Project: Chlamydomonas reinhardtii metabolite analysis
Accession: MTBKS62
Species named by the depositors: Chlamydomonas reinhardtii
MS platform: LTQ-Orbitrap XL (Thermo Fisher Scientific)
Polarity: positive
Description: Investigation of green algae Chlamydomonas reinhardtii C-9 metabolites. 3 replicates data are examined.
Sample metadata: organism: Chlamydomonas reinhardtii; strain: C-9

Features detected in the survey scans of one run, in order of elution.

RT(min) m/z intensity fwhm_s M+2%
10.59 295.129 1.0e5 13 -
10.59 405.681 1.0e5 20 -
10.59 215.139 6.5e4 18 -
10.59 1219.310 6.5e4 34 -
10.59 415.699 5.6e4 24 -
10.59 812.319 5.4e4 18 -
10.59 366.644 5.1e4 15 -
10.59 851.470 4.9e4 34 -
10.59 838.288 4.9e4 31 -
10.59 376.026 4.3e4 24 -
10.59 824.323 4.1e4 16 -
10.59 189.980 4.0e4 18 -
10.59 891.440 4.0e4 133 -
10.59 326.144 4.0e4 13 -
10.59 609.258 4.0e4 57 -
10.59 397.163 3.9e4 37 -
10.59 1123.621 3.6e4 26 -
10.59 811.447 3.5e4 35 -
10.59 1082.648 3.4e4 20 -
10.59 1621.828 3.3e4 60 -
10.59 1124.724 3.2e4 29 -
10.59 252.217 3.1e4 39 -
10.59 1123.740 3.1e4 39 -
10.63 175.108 1.3e5 17 -
10.63 389.239 6.7e4 26 -
10.63 212.022 6.0e4 19 -
10.63 1226.819 5.3e4 25 -
10.63 405.642 3.6e4 16 -
10.66 204.087 1.2e5 17 -
10.66 332.218 9.0e4 22 -
10.66 410.659 4.6e4 44 -
10.70 1217.805 1.3e5 31 -
10.70 551.351 1.3e5 34 -
10.70 850.467 8.3e4 31 -
10.70 396.661 5.9e4 49 -
10.70 535.604 3.5e4 11 -
10.74 1146.754 2.0e5 23 -
10.74 541.615 1.6e5 60 -
10.74 411.203 8.3e4 30 -
10.74 1132.739 7.8e4 23 30
